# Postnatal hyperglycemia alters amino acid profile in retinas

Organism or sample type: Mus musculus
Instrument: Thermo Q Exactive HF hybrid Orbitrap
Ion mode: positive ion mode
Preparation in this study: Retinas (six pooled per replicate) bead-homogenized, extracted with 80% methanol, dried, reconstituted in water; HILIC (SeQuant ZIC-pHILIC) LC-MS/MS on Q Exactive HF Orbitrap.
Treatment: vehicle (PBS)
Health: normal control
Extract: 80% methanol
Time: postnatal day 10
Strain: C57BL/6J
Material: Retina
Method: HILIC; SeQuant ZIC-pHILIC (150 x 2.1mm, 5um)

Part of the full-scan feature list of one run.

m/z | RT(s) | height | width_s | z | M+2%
167.093 | 274 | 7.5e4 | 21 | - | -
157.133 | 274 | 6.8e4 | 21 | - | -
142.050 | 274 | 6.5e4 | 12 | - | -
127.087 | 274 | 5.3e4 | 6 | - | -
136.039 | 275 | 2.1e5 | 15 | - | -
150.058 | 275 | 1.4e5 | 22 | - | -
109.076 | 275 | 6.0e4 | 26 | - | -
248.174 | 275 | 4.4e4 | 33 | - | -
97.040 | 276 | 9.6e4 | 17 | - | -
230.150 | 276 | 6.7e4 | 29 | - | -
174.128 | 276 | 4.0e4 | 14 | - | -
282.119 | 277 | 1.9e5 | 28 | 1 | -
153.031 | 277 | 7.1e4 | 21 | - | -
123.130 | 279 | 2.2e5 | 12 | - | -
120.066 | 279 | 1.2e5 | 17 | - | -
102.055 | 279 | 9.1e4 | 30 | - | -
236.095 | 279 | 4.8e4 | 56 | - | -
154.097 | 279 | 4.0e4 | 18 | - | -
130.086 | 280 | 2.6e5 | 34 | - | -
304.211 | 280 | 2.1e5 | 53 | - | -
172.097 | 280 | 1.0e5 | 42 | - | -
186.149 | 280 | 5.1e4 | 39 | - | -
329.005 | 281 | 4.0e4 | 65 | - | -
154.045 | 283 | 4.4e4 | 24 | - | -
187.096 | 283 | 4.1e4 | 37 | - | -
69.045 | 284 | 2.3e5 | 13 | - | -
206.048 | 285 | 2.5e5 | 54 | 1 | -
131.016 | 285 | 1.9e5 | 25 | - | -
86.061 | 285 | 1.4e5 | 29 | - | -
386.938 | 285 | 1.2e5 | 33 | - | -
153.100 | 285 | 7.0e4 | 18 | - | -
388.936 | 285 | 5.7e4 | 37 | - | -
153.032 | 285 | 5.1e4 | 9 | - | -
102.038 | 287 | 1.9e5 | 21 | - | -
161.092 | 287 | 8.8e4 | 25 | - | -
188.128 | 287 | 7.9e4 | 28 | - | -
213.988 | 287 | 3.7e4 | 26 | - | -
104.107 | 288 | 4.0e4 | 41 | - | -
85.011 | 289 | 1.8e5 | 25 | - | -
207.060 | 289 | 5.8e4 | 37 | - | -
148.075 | 291 | 1.1e5 | 23 | - | -
180.044 | 292 | 1.4e5 | 28 | - | -
115.051 | 292 | 8.0e4 | 15 | - | -
149.042 | 292 | 5.9e4 | 19 | - | -
302.196 | 293 | 2.4e5 | 38 | 1 | -
148.011 | 293 | 1.0e5 | 13 | - | -
170.117 | 293 | 9.3e4 | 34 | - | -
159.014 | 293 | 7.7e4 | 15 | - | -
102.092 | 293 | 4.7e4 | 45 | - | -
148.097 | 295 | 2.2e5 | 19 | 1 | -
267.958 | 295 | 7.1e4 | 47 | - | -
84.045 | 295 | 5.0e4 | 24 | - | -
144.928 | 295 | 4.4e4 | 52 | - | -
234.918 | 295 | 4.4e4 | 48 | - | -
344.928 | 296 | 1.4e5 | 61 | - | -
283.074 | 296 | 1.3e5 | 31 | 1 | -
170.092 | 296 | 8.6e4 | 24 | - | -
129.102 | 296 | 5.1e4 | 34 | - | -
193.108 | 296 | 4.7e4 | 25 | - | -
346.926 | 297 | 7.0e4 | 56 | - | -
246.098 | 297 | 5.3e4 | 9 | - | -
179.104 | 297 | 5.1e4 | 26 | - | -
147.076 | 297 | 4.0e4 | 28 | - | -
246.239 | 299 | 5.8e4 | 26 | 1 | -
265.960 | 300 | 1.7e5 | 54 | 1 | -
227.056 | 301 | 8.8e4 | 25 | - | -
252.109 | 304 | 4.9e4 | 35 | - | -
98.072 | 305 | 2.5e5 | 6 | - | -
124.087 | 305 | 2.4e5 | 130 | - | -
112.087 | 305 | 1.5e5 | 6 | - | -
110.072 | 305 | 9.2e4 | 16 | - | -
123.031 | 305 | 8.3e4 | 8 | - | -
140.082 | 305 | 6.9e4 | 6 | - | -
87.056 | 305 | 5.5e4 | 16 | - | -
101.072 | 305 | 5.2e4 | 10 | - | -
122.072 | 305 | 4.2e4 | 10 | - | -
84.056 | 305 | 3.8e4 | 72 | - | -
234.133 | 308 | 1.1e5 | 35 | 1 | -
230.060 | 308 | 1.1e5 | 25 | - | -
196.985 | 308 | 1.0e5 | 20 | - | -
139.050 | 310 | 4.5e5 | 23 | 1 | -
121.040 | 310 | 2.5e5 | 21 | - | -
106.087 | 310 | 7.7e4 | 19 | - | -
100.022 | 310 | 7.0e4 | 45 | - | -
217.064 | 310 | 3.7e4 | 36 | - | -
111.056 | 311 | 8.6e4 | 129 | - | -
134.081 | 312 | 2.8e5 | 18 | 1 | -
192.069 | 312 | 2.6e5 | 27 | - | -
244.154 | 312 | 8.8e4 | 31 | - | -
218.084 | 312 | 8.7e4 | 27 | - | -
150.034 | 315 | 1.8e5 | 24 | - | -
286.103 | 316 | 1.5e5 | 21 | - | -
273.045 | 316 | 1.3e5 | 20 | 1 | -
251.064 | 316 | 9.1e4 | 20 | - | -
154.061 | 316 | 9.1e4 | 25 | - | -
117.055 | 316 | 5.4e4 | 21 | - | -
462.152 | 316 | 5.3e4 | 19 | 1 | -
308.085 | 318 | 7.9e4 | 23 | - | -
124.040 | 318 | 5.1e4 | 27 | - | -
99.045 | 318 | 4.9e4 | 20 | - | -
229.082 | 319 | 7.3e4 | 21 | 1 | -
102.055 | 321 | 2.0e5 | 17 | - | -
168.065 | 321 | 1.7e5 | 17 | - | -
204.123 | 321 | 1.4e5 | 29 | 1 | -
204.032 | 321 | 8.9e4 | 22 | - | -
249.090 | 321 | 7.7e4 | 27 | - | -
81.034 | 321 | 4.9e4 | 17 | - | -
160.133 | 322 | 1.4e5 | 23 | 1 | -
142.086 | 322 | 5.7e4 | 40 | - | -
150.055 | 322 | 4.4e4 | 20 | - | -
183.102 | 325 | 1.1e5 | 27 | 1 | -
219.080 | 327 | 1.2e5 | 26 | - | -
206.081 | 327 | 1.1e5 | 17 | - | -
232.089 | 327 | 1.1e5 | 8 | - | -
241.104 | 327 | 7.5e4 | 26 | - | -
261.058 | 327 | 4.1e4 | 38 | - | -
156.138 | 328 | 6.9e4 | 22 | - | -
211.996 | 329 | 3.1e5 | 18 | - | -
229.155 | 329 | 3.0e5 | 30 | 1 | -
116.071 | 329 | 2.7e5 | 24 | - | -
294.254 | 329 | 1.0e5 | 45 | - | -
245.149 | 329 | 5.3e4 | 29 | - | -
75.056 | 329 | 5.0e4 | 16 | - | -
225.948 | 331 | 2.4e5 | 21 | - | -
254.102 | 331 | 1.6e5 | 24 | - | -
251.988 | 331 | 1.1e5 | 20 | - | -
242.222 | 331 | 8.7e4 | 60 | - | -
401.003 | 331 | 7.0e4 | 13 | - | -
379.021 | 331 | 6.2e4 | 13 | - | -
240.102 | 332 | 1.6e5 | 22 | - | -
312.130 | 332 | 8.6e4 | 18 | - | -
85.029 | 332 | 6.8e4 | 31 | - | -
377.145 | 332 | 4.0e4 | 22 | - | -
268.182 | 333 | 3.0e5 | 8 | - | -
224.092 | 333 | 2.4e5 | 24 | - | -
232.091 | 333 | 1.7e5 | 13 | 1 | -
151.061 | 333 | 1.3e5 | 20 | - | -
324.023 | 333 | 7.5e4 | 12 | - | -
253.022 | 333 | 7.4e4 | 14 | - | -
136.076 | 333 | 5.6e4 | 25 | - | -
209.102 | 333 | 5.0e4 | 28 | - | -
212.040 | 333 | 3.8e4 | 23 | - | -
164.037 | 335 | 4.0e4 | 23 | - | -
256.165 | 335 | 4.0e4 | 72 | - | -
212.151 | 335 | 4.0e4 | 20 | - | -
222.788 | 335 | 3.8e4 | 14 | - | -
226.228 | 336 | 5.7e4 | 22 | - | -
189.123 | 336 | 5.6e4 | 29 | - | -
269.160 | 336 | 5.2e4 | 27 | - | -
246.079 | 336 | 3.9e4 | 21 | - | -
156.998 | 337 | 2.4e5 | 15 | - | -
283.103 | 337 | 1.2e5 | 21 | - | -
198.025 | 337 | 6.2e4 | 15 | - | -
67.151 | 337 | 4.0e4 | 7 | - | -
173.081 | 338 | 7.2e4 | 22 | - | -
236.091 | 338 | 4.2e4 | 21 | - | -
282.191 | 338 | 4.1e4 | 17 | - | -
137.059 | 340 | 1.5e5 | 8 | - | -
128.071 | 340 | 9.5e4 | 47 | - | -
182.081 | 340 | 6.1e4 | 20 | - | -
233.151 | 340 | 6.0e4 | 12 | - | -
272.598 | 340 | 4.8e4 | 5 | - | -
259.148 | 340 | 4.4e4 | 14 | - | -
136.033 | 341 | 1.3e5 | 12 | - | -
100.040 | 341 | 1.1e5 | 17 | - | -
237.090 | 341 | 7.6e4 | 25 | - | -
268.029 | 341 | 6.9e4 | 5 | - | -
240.142 | 341 | 5.4e4 | 85 | - | -
302.917 | 342 | 2.0e5 | 52 | - | -
232.089 | 342 | 1.3e5 | 15 | - | -
117.066 | 342 | 1.1e5 | 20 | - | -
268.043 | 342 | 5.3e4 | 7 | - | -
339.345 | 342 | 4.9e4 | 67 | - | -
275.159 | 342 | 4.4e4 | 24 | - | -
279.250 | 342 | 4.2e4 | 9 | - | -
182.060 | 342 | 3.8e4 | 18 | - | -
178.053 | 343 | 3.3e5 | 22 | - | -
268.342 | 343 | 1.8e5 | 6 | - | -
232.217 | 343 | 1.3e5 | 12 | - | -
267.867 | 343 | 9.7e4 | 23 | - | -
170.081 | 343 | 8.6e4 | 24 | - | -
252.244 | 343 | 7.5e4 | 29 | - | -
268.169 | 343 | 6.2e4 | 28 | - | -
156.102 | 343 | 5.3e4 | 20 | - | -
218.154 | 343 | 4.7e4 | 36 | - | -
160.043 | 343 | 4.6e4 | 7 | - | -
230.084 | 347 | 1.1e5 | 17 | - | -
266.892 | 347 | 1.0e5 | 14 | - | -
269.322 | 347 | 9.7e4 | 28 | - | -
268.419 | 347 | 8.8e4 | 11 | - | -
390.088 | 347 | 5.9e4 | 25 | - | -
346.081 | 347 | 5.2e4 | 33 | - | -
504.186 | 347 | 4.9e4 | 16 | - | -
206.084 | 347 | 4.4e4 | 7 | - | -
136.033 | 348 | 2.0e5 | 23 | - | -
67.151 | 348 | 9.4e4 | 11 | - | -
268.345 | 348 | 8.8e4 | 8 | - | -
327.008 | 348 | 5.0e4 | 132 | - | -
628.309 | 348 | 4.8e4 | 25 | - | -
309.130 | 349 | 6.7e4 | 24 | - | -
